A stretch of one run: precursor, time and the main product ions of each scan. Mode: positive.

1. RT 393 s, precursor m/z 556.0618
mz <- c(99.076, 101.090, 108.083, 117.088, 137.102, 157.099, 157.129, 166.124, 175.131, 176.792, 186.123, 195.149, 197.112, 215.150, 233.175, 244.162, 262.261, 273.181, 331.211, 368.274, 389.251, 411.364, 447.301, 505.331, 552.629, 553.449, 553.633, 554.435)
intensity <- c(45, 20, 100, 90, 69, 19, 23, 39, 50, 23, 14, 45, 15, 54, 50, 51, 15, 20, 19, 15, 49, 53, 45, 22, 33, 17, 25, 16)

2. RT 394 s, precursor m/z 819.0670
mz <- c(87.040, 99.076, 101.092, 108.082, 115.072, 117.087, 137.103, 157.120, 159.136, 166.126, 175.131, 195.146, 200.121, 204.152, 215.164, 233.174, 234.177, 262.196, 291.217, 292.219, 320.235, 349.258, 367.270, 407.297, 425.309, 483.359, 815.656, 816.669)
intensity <- c(11, 32, 18, 36, 21, 72, 41, 29, 18, 49, 100, 21, 15, 33, 11, 95, 10, 26, 49, 8, 9, 16, 14, 9, 11, 15, 22, 15)

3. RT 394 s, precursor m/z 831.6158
mz <- c(99.076, 101.092, 117.087, 157.101, 157.120, 175.131, 186.123, 215.144, 233.174, 244.165, 273.187, 302.208, 331.226, 389.253, 447.294, 448.294, 505.338, 563.374, 621.418, 622.420, 677.444, 679.459, 737.498, 795.547, 796.550, 829.556, 829.674, 830.063)
intensity <- c(32, 22, 51, 31, 31, 60, 71, 71, 34, 70, 63, 55, 38, 48, 58, 17, 59, 58, 50, 21, 18, 51, 42, 29, 19, 100, 40, 76)

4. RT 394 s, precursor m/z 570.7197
mz <- c(117.087, 124.081, 137.103, 155.075, 157.123, 161.070, 175.085, 193.771, 194.110, 194.772, 203.091, 203.214, 204.093, 213.790, 232.108, 233.173, 261.115, 290.162, 329.157, 337.107, 386.746, 407.366, 408.375, 416.742, 421.332, 563.369, 568.480, 570.719)
intensity <- c(12, 5, 7, 25, 13, 13, 11, 11, 9, 5, 11, 5, 9, 10, 10, 5, 6, 11, 7, 8, 7, 6, 5, 7, 6, 13, 6, 100)

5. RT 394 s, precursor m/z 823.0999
mz <- c(87.039, 99.076, 101.092, 108.082, 115.071, 117.088, 137.104, 157.120, 159.136, 166.126, 175.131, 195.147, 204.154, 217.176, 224.167, 231.159, 233.174, 234.176, 262.196, 291.217, 291.717, 320.237, 320.738, 349.258, 407.300, 425.312, 541.396, 657.481)
intensity <- c(8, 28, 25, 31, 27, 64, 36, 23, 15, 32, 98, 13, 41, 8, 10, 8, 100, 10, 44, 47, 11, 16, 8, 20, 9, 11, 8, 8)

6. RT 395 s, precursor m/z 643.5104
mz <- c(87.039, 101.091, 103.073, 108.080, 115.073, 157.102, 159.133, 161.118, 175.130, 177.156, 188.110, 193.132, 207.144, 221.143, 227.242, 232.135, 233.172, 260.160, 301.174, 319.188, 338.104, 363.914, 621.039, 640.550, 641.441, 641.495, 641.671, 643.513)
intensity <- c(2, 5, 3, 3, 2, 3, 3, 3, 5, 2, 3, 2, 6, 3, 3, 2, 2, 2, 2, 2, 3, 3, 2, 5, 4, 15, 4, 100)

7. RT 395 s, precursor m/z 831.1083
mz <- c(99.076, 101.092, 115.073, 117.087, 157.101, 157.120, 159.135, 175.132, 186.122, 206.139, 215.144, 233.174, 244.165, 273.188, 302.208, 302.710, 331.230, 360.249, 389.251, 445.277, 447.293, 505.334, 563.381, 621.418, 679.459, 737.501, 795.541, 829.554)
intensity <- c(41, 31, 27, 65, 30, 29, 27, 49, 75, 20, 77, 38, 100, 75, 64, 22, 32, 30, 49, 23, 59, 65, 54, 58, 65, 46, 24, 97)

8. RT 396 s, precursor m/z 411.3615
mz <- c(86.095, 116.969, 133.971, 137.131, 151.142, 163.074, 164.144, 176.150, 193.127, 195.999, 211.062, 243.886, 265.185, 294.041, 295.073, 301.293, 339.304, 348.260, 348.977, 375.326, 380.444, 380.755, 393.245, 393.349, 394.350, 395.380, 409.353, 411.364)
intensity <- c(6, 7, 6, 6, 6, 7, 6, 6, 8, 7, 6, 7, 8, 11, 6, 6, 6, 6, 6, 6, 6, 6, 7, 6, 6, 7, 13, 100)

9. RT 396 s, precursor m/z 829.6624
mz <- c(87.039, 99.077, 115.073, 117.088, 157.119, 159.136, 175.131, 177.119, 186.123, 206.142, 207.147, 215.146, 217.178, 233.170, 244.168, 273.187, 302.206, 331.216, 389.251, 447.296, 505.334, 563.378, 564.384, 621.415, 679.461, 737.502, 795.538, 829.672)
intensity <- c(10, 20, 11, 31, 18, 11, 30, 14, 49, 13, 10, 27, 15, 20, 35, 22, 29, 16, 13, 31, 28, 20, 10, 25, 23, 18, 18, 100)

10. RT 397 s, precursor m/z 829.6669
mz <- c(81.029, 115.074, 117.088, 157.118, 159.136, 175.132, 186.122, 215.144, 216.151, 233.174, 234.172, 244.165, 273.190, 299.730, 302.208, 389.256, 445.277, 487.326, 505.337, 563.377, 619.405, 621.416, 677.436, 679.457, 737.504, 795.544, 827.587, 829.674)
intensity <- c(5, 5, 16, 9, 22, 22, 25, 17, 5, 26, 6, 15, 19, 6, 6, 16, 6, 5, 19, 8, 6, 9, 5, 16, 6, 7, 5, 100)

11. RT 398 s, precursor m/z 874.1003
mz <- c(87.039, 87.072, 101.091, 102.097, 117.088, 159.137, 160.141, 175.112, 175.132, 207.147, 217.176, 233.175, 234.178, 236.166, 255.159, 265.191, 273.181, 320.241, 447.293, 685.430, 870.610, 871.117, 871.550, 871.622, 871.895, 872.104, 872.593, 874.107)
intensity <- c(5, 9, 13, 4, 19, 39, 4, 4, 10, 7, 17, 15, 4, 5, 4, 7, 7, 6, 7, 4, 4, 7, 4, 6, 5, 8, 44, 100)

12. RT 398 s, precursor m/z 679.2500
mz <- c(175.131, 337.105, 338.111, 365.136, 366.141, 367.143)
intensity <- c(7, 37, 8, 100, 23, 5)

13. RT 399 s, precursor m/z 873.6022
mz <- c(81.026, 99.076, 101.093, 115.072, 117.088, 159.137, 175.127, 178.124, 186.120, 204.152, 207.141, 215.139, 217.181, 218.184, 233.174, 291.217, 302.218, 316.214, 337.117, 407.308, 505.325, 690.016, 869.237, 870.122, 870.605, 871.119, 871.618, 873.603)
intensity <- c(2, 4, 8, 2, 7, 20, 9, 3, 3, 2, 4, 2, 9, 2, 7, 3, 2, 2, 3, 4, 2, 2, 2, 5, 5, 12, 9, 100)

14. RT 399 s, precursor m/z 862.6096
mz <- c(99.077, 115.071, 117.086, 157.100, 157.122, 159.135, 175.131, 185.116, 186.123, 215.148, 217.180, 233.177, 273.187, 289.201, 291.213, 302.207, 331.230, 387.230, 445.272, 505.337, 563.376, 621.423, 795.553, 858.578, 858.669, 859.082, 859.580, 860.930)
intensity <- c(31, 36, 100, 28, 24, 57, 34, 27, 67, 36, 31, 62, 37, 26, 30, 64, 48, 24, 28, 39, 32, 37, 26, 53, 27, 98, 33, 24)

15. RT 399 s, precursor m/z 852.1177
mz <- c(87.075, 99.075, 101.093, 102.094, 115.072, 117.087, 137.105, 157.121, 159.138, 166.127, 175.132, 176.136, 177.112, 195.151, 200.121, 204.150, 207.144, 215.154, 217.179, 233.174, 261.130, 262.192, 291.217, 349.258, 425.311, 533.325, 599.433, 831.607)
intensity <- c(11, 30, 26, 12, 14, 74, 28, 29, 29, 19, 100, 11, 13, 12, 11, 33, 19, 10, 21, 66, 10, 16, 40, 13, 12, 13, 14, 10)

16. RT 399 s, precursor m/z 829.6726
mz <- c(81.026, 101.092, 117.086, 133.081, 159.134, 175.131, 176.132, 177.136, 186.122, 215.145, 217.183, 233.172, 244.163, 262.191, 264.178, 291.224, 294.707, 349.256, 407.321, 505.336, 563.374, 621.420, 668.585, 679.452, 737.490, 825.712, 827.602, 829.672)
intensity <- c(3, 7, 7, 5, 5, 11, 3, 3, 5, 3, 7, 8, 8, 3, 3, 4, 3, 5, 3, 6, 4, 3, 6, 6, 3, 5, 5, 100)

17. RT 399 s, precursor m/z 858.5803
mz <- c(81.027, 99.078, 115.072, 117.087, 157.118, 159.134, 175.132, 185.116, 215.142, 217.176, 243.157, 272.176, 273.190, 282.195, 302.208, 331.226, 389.251, 445.279, 503.321, 505.346, 621.417, 737.503, 795.545, 854.693, 854.792, 855.058, 855.567, 858.576)
intensity <- c(30, 29, 54, 61, 40, 52, 56, 89, 31, 66, 29, 39, 35, 26, 35, 29, 35, 45, 34, 32, 38, 35, 28, 29, 71, 25, 28, 100)

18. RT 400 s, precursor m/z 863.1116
mz <- c(99.077, 101.093, 115.073, 117.086, 157.121, 159.135, 175.130, 186.123, 214.138, 215.146, 233.175, 243.160, 244.166, 273.187, 302.209, 302.709, 331.227, 389.252, 447.290, 505.337, 563.380, 621.418, 679.456, 737.501, 795.543, 859.079, 859.578, 861.261)
intensity <- c(31, 41, 34, 74, 44, 45, 60, 56, 30, 53, 52, 44, 100, 88, 62, 28, 26, 29, 33, 35, 33, 40, 46, 43, 24, 88, 49, 24)

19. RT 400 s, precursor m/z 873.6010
mz <- c(87.078, 99.081, 101.091, 117.092, 157.122, 159.136, 160.141, 171.135, 175.129, 196.157, 217.186, 233.174, 236.174, 244.163, 283.185, 389.239, 401.274, 505.342, 621.426, 737.507, 869.795, 870.109, 870.619, 871.134, 871.622, 871.683, 872.069, 873.601)
intensity <- c(1, 1, 3, 2, 1, 11, 1, 1, 3, 1, 2, 2, 1, 2, 1, 1, 1, 2, 2, 1, 1, 1, 2, 3, 7, 3, 2, 100)

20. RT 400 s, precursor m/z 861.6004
mz <- c(99.075, 115.072, 117.088, 157.102, 157.120, 159.136, 175.130, 186.122, 206.139, 215.144, 233.174, 244.166, 273.188, 302.207, 331.230, 389.250, 447.294, 505.337, 561.352, 563.379, 621.422, 679.459, 737.494, 795.547, 858.575, 859.082, 859.578, 860.081)
intensity <- c(39, 24, 55, 23, 32, 32, 57, 41, 29, 64, 35, 60, 52, 53, 41, 22, 31, 24, 22, 34, 42, 47, 36, 26, 100, 92, 75, 25)

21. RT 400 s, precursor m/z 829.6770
mz <- c(99.077, 115.073, 117.088, 133.082, 159.135, 175.129, 176.131, 178.124, 196.153, 207.143, 217.176, 233.174, 255.158, 265.199, 273.193, 285.179, 295.230, 302.205, 337.102, 389.256, 407.298, 467.302, 505.329, 668.575, 735.482, 825.698, 827.624, 829.676)
intensity <- c(6, 4, 13, 7, 8, 6, 3, 3, 3, 3, 12, 11, 4, 3, 8, 3, 3, 4, 4, 3, 3, 3, 3, 4, 4, 3, 4, 100)

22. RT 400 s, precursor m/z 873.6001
mz <- c(101.089, 117.087, 157.098, 159.137, 175.133, 196.157, 207.146, 215.146, 217.178, 244.168, 273.191, 349.257, 389.265, 447.294, 505.336, 563.378, 621.413, 622.424, 677.446, 679.469, 737.537, 862.607, 863.115, 870.108, 870.618, 871.120, 871.628, 873.600)
intensity <- c(1, 3, 1, 4, 3, 1, 1, 1, 5, 1, 1, 1, 1, 1, 2, 1, 1, 1, 1, 1, 1, 1, 2, 2, 2, 6, 8, 100)

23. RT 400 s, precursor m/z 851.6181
mz <- c(87.041, 99.076, 101.091, 108.081, 115.070, 117.087, 118.089, 133.084, 137.104, 157.120, 159.136, 166.127, 175.132, 176.136, 195.147, 204.152, 215.164, 224.168, 231.161, 233.175, 262.196, 289.200, 291.218, 320.243, 349.256, 425.315, 483.351, 657.473)
intensity <- c(15, 12, 25, 43, 23, 73, 11, 12, 44, 43, 38, 24, 86, 19, 22, 27, 14, 12, 18, 100, 36, 16, 43, 26, 13, 19, 12, 11)

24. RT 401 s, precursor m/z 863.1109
mz <- c(99.075, 101.092, 115.072, 117.087, 157.101, 157.120, 175.132, 185.113, 186.121, 206.141, 215.145, 233.176, 244.165, 273.186, 331.224, 389.255, 445.277, 447.297, 505.336, 563.376, 621.418, 679.459, 680.462, 737.499, 795.544, 859.079, 859.581, 860.076)
intensity <- c(27, 32, 26, 51, 44, 47, 68, 26, 57, 30, 52, 34, 39, 56, 41, 41, 29, 80, 47, 47, 58, 65, 33, 59, 34, 100, 72, 28)

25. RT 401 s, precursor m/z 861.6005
mz <- c(99.076, 101.093, 115.071, 117.087, 157.120, 159.135, 175.128, 186.123, 215.144, 233.176, 244.166, 273.184, 302.210, 302.709, 331.226, 360.251, 389.260, 447.295, 505.340, 563.378, 621.420, 679.462, 737.500, 795.547, 853.584, 858.580, 859.077, 859.583)
intensity <- c(44, 20, 17, 32, 32, 17, 50, 52, 52, 19, 68, 58, 32, 18, 31, 17, 22, 27, 28, 42, 40, 23, 30, 16, 17, 100, 71, 58)

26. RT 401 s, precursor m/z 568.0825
mz <- c(79.059, 87.040, 99.080, 101.092, 108.082, 115.071, 117.085, 133.088, 137.104, 157.120, 166.111, 175.131, 195.097, 195.149, 205.053, 224.168, 233.172, 282.277, 291.219, 292.227, 300.312, 309.223, 309.331, 367.276, 443.257, 565.368, 565.482, 565.575)
intensity <- c(11, 36, 28, 12, 52, 27, 100, 13, 47, 21, 10, 99, 11, 10, 11, 21, 43, 20, 33, 18, 11, 13, 11, 15, 11, 14, 14, 29)

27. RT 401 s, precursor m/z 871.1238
mz <- c(101.092, 117.088, 133.084, 157.102, 159.139, 175.130, 186.122, 217.179, 233.172, 236.160, 273.186, 291.221, 331.225, 447.288, 447.317, 505.329, 563.375, 621.420, 677.436, 679.462, 795.542, 853.589, 867.578, 867.905, 868.255, 868.581, 868.652, 871.124)
intensity <- c(41, 50, 22, 37, 34, 33, 30, 63, 44, 29, 42, 21, 28, 42, 23, 29, 52, 40, 28, 61, 38, 25, 67, 78, 81, 26, 22, 100)

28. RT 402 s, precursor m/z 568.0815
mz <- c(83.080, 87.039, 97.062, 99.077, 108.082, 115.073, 117.087, 137.105, 157.121, 166.120, 175.134, 176.030, 204.153, 213.144, 231.160, 233.174, 283.082, 304.299, 310.315, 349.249, 407.313, 411.362, 425.318, 480.764, 505.318, 537.410, 565.567, 565.929)
intensity <- c(8, 43, 12, 24, 100, 38, 87, 92, 14, 16, 85, 9, 12, 10, 8, 37, 11, 9, 22, 12, 12, 16, 12, 9, 9, 12, 21, 11)

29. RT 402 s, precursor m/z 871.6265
mz <- c(101.092, 117.087, 159.135, 175.128, 186.121, 215.147, 217.181, 233.174, 244.169, 273.188, 291.218, 331.229, 360.253, 465.338, 505.332, 563.370, 621.415, 622.423, 679.464, 737.502, 795.538, 853.594, 867.571, 867.917, 868.247, 868.909, 870.115, 871.623)
intensity <- c(22, 33, 43, 50, 24, 15, 33, 30, 15, 18, 25, 17, 14, 13, 14, 26, 14, 14, 30, 18, 17, 19, 21, 47, 34, 19, 19, 100)

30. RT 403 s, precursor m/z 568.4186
mz <- c(87.039, 89.055, 99.075, 101.079, 101.093, 108.082, 115.071, 117.087, 118.092, 137.104, 157.119, 166.127, 173.116, 175.130, 204.151, 233.172, 262.196, 291.217, 309.227, 349.259, 411.364, 412.365, 425.310, 426.322, 523.380, 565.574, 565.931, 566.574)
intensity <- c(23, 6, 13, 5, 8, 71, 33, 100, 7, 32, 19, 36, 6, 68, 5, 34, 6, 12, 6, 6, 45, 11, 11, 5, 8, 10, 8, 5)

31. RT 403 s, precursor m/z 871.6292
mz <- c(87.038, 101.093, 117.087, 157.097, 159.136, 175.133, 185.114, 206.147, 233.175, 273.186, 302.211, 389.252, 447.300, 505.336, 506.340, 563.375, 621.422, 622.425, 679.458, 680.472, 737.503, 738.504, 795.562, 867.907, 868.249, 868.608, 870.126, 871.625)
intensity <- c(11, 13, 18, 13, 28, 12, 11, 11, 22, 13, 16, 23, 22, 16, 13, 26, 32, 18, 29, 14, 26, 16, 22, 28, 40, 14, 15, 100)

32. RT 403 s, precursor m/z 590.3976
mz <- c(87.038, 117.090, 155.077, 159.137, 175.060, 203.093, 214.131, 223.057, 232.111, 233.106, 233.170, 257.129, 261.131, 262.132, 263.126, 290.157, 291.151, 302.700, 320.179, 371.240, 423.188, 442.357, 494.305, 515.297, 563.364, 587.436, 587.932, 590.400)
intensity <- c(8, 9, 16, 5, 4, 4, 4, 4, 6, 7, 6, 4, 4, 6, 4, 6, 5, 4, 5, 5, 6, 4, 5, 4, 7, 9, 7, 100)

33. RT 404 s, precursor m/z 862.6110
mz <- c(99.076, 101.092, 117.087, 157.120, 175.131, 186.122, 215.145, 233.172, 235.159, 244.165, 273.186, 302.208, 302.710, 331.227, 360.248, 389.255, 418.290, 447.297, 505.336, 563.376, 621.423, 679.460, 737.502, 795.542, 853.582, 858.577, 859.078, 859.580)
intensity <- c(40, 46, 84, 33, 65, 82, 88, 48, 23, 93, 100, 88, 33, 60, 34, 41, 24, 54, 61, 42, 49, 49, 40, 39, 32, 51, 80, 53)

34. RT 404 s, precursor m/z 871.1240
mz <- c(99.076, 117.089, 157.103, 157.120, 159.133, 175.134, 186.125, 215.145, 217.177, 233.172, 273.193, 331.225, 360.249, 389.250, 447.291, 505.338, 563.365, 621.415, 679.457, 737.493, 738.506, 795.546, 796.540, 867.574, 867.917, 868.253, 868.596, 871.122)
intensity <- c(11, 9, 10, 13, 21, 10, 24, 22, 13, 19, 12, 13, 15, 11, 15, 22, 10, 20, 25, 19, 12, 10, 10, 12, 17, 20, 16, 100)

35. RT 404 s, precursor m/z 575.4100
mz <- c(81.025, 108.082, 117.088, 137.104, 157.103, 166.125, 175.133, 176.794, 186.121, 195.147, 195.804, 215.142, 224.168, 233.177, 244.161, 261.110, 273.202, 279.194, 293.202, 331.202, 337.106, 338.107, 389.250, 412.370, 413.369, 447.276, 505.343, 572.031)
intensity <- c(13, 100, 53, 70, 20, 26, 25, 18, 30, 26, 27, 20, 18, 57, 19, 15, 18, 17, 19, 18, 40, 15, 17, 40, 23, 15, 25, 17)

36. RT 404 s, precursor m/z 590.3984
mz <- c(87.038, 137.112, 175.088, 175.133, 195.109, 203.084, 204.102, 214.115, 227.196, 233.123, 237.218, 247.049, 249.036, 249.062, 261.138, 307.098, 319.180, 319.679, 367.269, 447.284, 483.238, 505.337, 563.363, 577.568, 587.413, 587.635, 587.933, 590.402)
intensity <- c(5, 5, 9, 6, 5, 8, 4, 6, 6, 6, 5, 4, 4, 5, 7, 7, 6, 6, 7, 6, 5, 9, 5, 4, 8, 5, 16, 100)

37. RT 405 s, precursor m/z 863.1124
mz <- c(99.076, 101.093, 117.087, 157.102, 157.119, 159.136, 175.131, 186.123, 206.138, 215.144, 233.174, 244.165, 273.187, 302.208, 302.710, 331.228, 360.249, 389.260, 447.297, 505.339, 563.377, 621.418, 679.459, 737.501, 795.542, 853.587, 859.078, 859.582)
intensity <- c(28, 46, 63, 20, 27, 19, 62, 88, 26, 73, 47, 97, 100, 71, 19, 52, 36, 26, 48, 46, 40, 52, 62, 35, 38, 28, 29, 32)

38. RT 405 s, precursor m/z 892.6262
mz <- c(81.027, 101.093, 115.070, 117.087, 157.100, 157.114, 159.140, 175.130, 186.122, 215.143, 244.164, 273.188, 302.206, 331.210, 389.259, 418.791, 447.292, 505.337, 506.335, 563.380, 621.421, 622.428, 679.460, 737.496, 738.503, 795.548, 863.112, 889.644)
intensity <- c(19, 41, 28, 49, 30, 27, 21, 63, 42, 51, 71, 100, 72, 20, 25, 21, 28, 50, 29, 29, 47, 26, 47, 41, 26, 40, 26, 53)

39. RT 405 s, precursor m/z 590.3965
mz <- c(99.077, 117.083, 156.081, 175.095, 193.771, 194.096, 194.772, 203.090, 204.087, 232.112, 233.117, 233.174, 249.063, 261.131, 262.132, 307.098, 357.206, 357.705, 425.313, 438.796, 451.030, 481.222, 559.046, 587.047, 587.439, 587.938, 588.429, 590.402)
intensity <- c(8, 7, 4, 5, 5, 4, 4, 15, 8, 9, 7, 6, 9, 7, 10, 5, 11, 5, 5, 6, 5, 5, 5, 6, 16, 16, 13, 100)

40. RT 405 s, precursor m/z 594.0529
mz <- c(81.026, 117.088, 157.124, 174.068, 175.071, 203.092, 213.116, 215.089, 249.042, 261.135, 307.105, 365.151, 429.247, 447.295, 481.230, 482.225, 489.309, 505.334, 563.379, 588.820, 590.066, 590.394, 590.733, 591.065, 591.348, 591.408, 591.599, 594.049)
intensity <- c(11, 24, 11, 19, 11, 18, 10, 11, 10, 18, 11, 29, 9, 13, 9, 10, 10, 17, 10, 10, 11, 51, 100, 47, 15, 26, 11, 31)

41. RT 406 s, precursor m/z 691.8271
mz <- c(81.023, 87.038, 108.085, 115.070, 117.089, 135.111, 137.104, 157.118, 160.138, 166.127, 175.098, 175.130, 186.123, 195.153, 204.157, 215.146, 221.141, 227.203, 233.172, 235.161, 253.845, 254.202, 273.201, 291.216, 302.699, 356.921, 447.297, 689.525)
intensity <- c(22, 15, 18, 16, 100, 13, 27, 16, 14, 23, 13, 43, 33, 14, 15, 26, 20, 16, 34, 31, 24, 12, 12, 19, 14, 12, 20, 17)

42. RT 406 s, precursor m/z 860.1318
mz <- c(87.040, 99.076, 101.092, 117.087, 157.101, 157.119, 175.130, 186.124, 215.145, 233.175, 244.166, 273.188, 302.207, 331.225, 331.731, 389.255, 447.293, 505.339, 506.340, 563.375, 621.418, 679.457, 680.458, 737.494, 738.501, 795.543, 853.591, 858.575)
intensity <- c(24, 36, 31, 54, 35, 34, 45, 85, 81, 59, 88, 100, 49, 34, 18, 53, 59, 52, 23, 57, 66, 47, 25, 49, 24, 41, 31, 47)

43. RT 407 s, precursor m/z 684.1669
mz <- c(87.040, 101.093, 108.074, 115.073, 117.088, 118.088, 137.104, 146.103, 157.116, 159.134, 166.125, 175.131, 176.141, 177.106, 217.179, 231.159, 233.173, 234.177, 291.213, 337.100, 338.114, 365.131, 366.136, 367.145, 367.267, 369.152, 680.548, 681.563)
intensity <- c(25, 22, 20, 37, 51, 13, 17, 10, 8, 12, 19, 100, 9, 8, 17, 9, 16, 10, 15, 17, 9, 31, 19, 14, 13, 10, 9, 14)

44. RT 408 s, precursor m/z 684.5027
mz <- c(81.036, 87.041, 99.076, 101.096, 108.081, 115.071, 117.088, 118.091, 133.090, 137.104, 157.122, 166.127, 167.143, 175.131, 176.133, 193.204, 195.153, 207.151, 221.141, 233.174, 249.146, 262.197, 291.218, 309.224, 501.087, 681.546, 681.923, 682.341)
intensity <- c(10, 21, 20, 16, 33, 29, 100, 10, 11, 47, 9, 20, 11, 69, 21, 8, 23, 17, 11, 39, 8, 16, 20, 11, 8, 14, 8, 11)

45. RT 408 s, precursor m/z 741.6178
mz <- c(87.047, 97.061, 99.076, 101.094, 108.081, 115.071, 117.088, 137.105, 159.136, 175.133, 217.182, 233.157, 262.175, 292.233, 349.258, 426.222, 429.281, 433.297, 459.311, 487.322, 628.919, 681.437, 686.694, 696.465, 737.987, 739.086, 739.582, 741.620)
intensity <- c(4, 4, 7, 8, 4, 7, 35, 16, 17, 18, 10, 5, 4, 5, 5, 5, 6, 8, 4, 4, 4, 4, 4, 4, 5, 4, 5, 100)

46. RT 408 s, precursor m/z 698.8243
mz <- c(109.066, 117.092, 159.129, 175.128, 228.811, 233.172, 261.841, 267.176, 279.129, 284.265, 306.210, 351.222, 409.270, 438.285, 438.796, 447.293, 467.309, 496.328, 524.846, 621.435, 632.933, 661.447, 694.237, 695.512, 695.531, 695.583, 696.499, 696.597)
intensity <- c(34, 75, 34, 33, 44, 42, 38, 100, 36, 45, 62, 51, 47, 34, 39, 41, 48, 53, 38, 34, 41, 44, 44, 72, 88, 43, 53, 36)

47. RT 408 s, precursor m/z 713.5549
mz <- c(81.024, 87.039, 99.076, 101.093, 103.074, 115.073, 117.087, 157.118, 159.136, 174.071, 175.133, 215.143, 217.181, 233.180, 265.190, 291.215, 308.109, 366.127, 445.284, 448.319, 489.341, 545.357, 546.370, 621.409, 711.141, 711.452, 711.579, 713.551)
intensity <- c(20, 23, 15, 15, 14, 13, 58, 11, 25, 17, 24, 26, 16, 24, 20, 13, 11, 11, 13, 11, 13, 11, 11, 15, 11, 11, 43, 100)

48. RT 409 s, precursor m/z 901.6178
mz <- c(101.093, 139.076, 159.134, 175.131, 201.102, 217.178, 233.171, 235.162, 244.168, 245.134, 254.202, 265.193, 273.194, 274.934, 360.256, 365.126, 366.141, 447.298, 505.320, 510.831, 534.368, 845.528, 874.109, 894.763, 899.115, 899.643, 899.939, 901.624)
intensity <- c(11, 15, 33, 24, 14, 19, 21, 16, 20, 11, 11, 12, 12, 15, 16, 11, 11, 21, 16, 11, 11, 12, 19, 18, 14, 31, 19, 100)

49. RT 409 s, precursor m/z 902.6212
mz <- c(117.091, 132.066, 133.084, 159.132, 175.130, 176.132, 233.172, 235.137, 254.143, 271.191, 309.235, 330.730, 347.690, 409.782, 447.299, 486.188, 503.321, 505.334, 511.206, 679.457, 783.377, 796.588, 885.560, 899.617, 899.694, 900.127, 900.620, 902.623)
intensity <- c(11, 4, 4, 6, 14, 4, 10, 5, 4, 3, 3, 4, 4, 5, 4, 4, 4, 5, 3, 4, 3, 4, 4, 4, 4, 3, 9, 100)

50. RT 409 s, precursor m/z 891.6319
mz <- c(115.073, 117.087, 175.130, 186.119, 215.142, 233.175, 243.157, 244.165, 273.187, 299.067, 302.199, 331.222, 355.072, 356.073, 371.099, 389.255, 445.119, 447.289, 563.384, 621.425, 795.546, 796.539, 887.598, 888.099, 888.598, 888.645, 889.106, 889.638)
intensity <- c(63, 53, 47, 36, 38, 44, 28, 46, 42, 29, 24, 29, 91, 28, 43, 30, 36, 28, 28, 26, 26, 31, 94, 100, 62, 31, 32, 26)

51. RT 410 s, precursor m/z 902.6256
mz <- c(117.088, 159.135, 175.127, 189.110, 215.146, 217.177, 229.035, 233.174, 291.217, 302.202, 329.328, 353.316, 368.231, 505.339, 563.367, 621.416, 677.439, 737.497, 796.573, 899.145, 899.657, 899.947, 900.146, 900.273, 900.590, 900.668, 901.107, 902.623)
intensity <- c(4, 6, 4, 2, 4, 2, 2, 3, 4, 3, 2, 2, 2, 3, 3, 3, 3, 2, 2, 5, 3, 2, 6, 3, 3, 4, 3, 100)

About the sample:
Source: Homo sapiens
Instrument: maXis
Study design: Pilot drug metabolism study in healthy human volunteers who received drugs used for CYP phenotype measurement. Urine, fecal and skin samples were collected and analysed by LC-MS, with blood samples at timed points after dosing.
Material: skin
Clinical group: healthy
Study: DrugMetabolism
Repository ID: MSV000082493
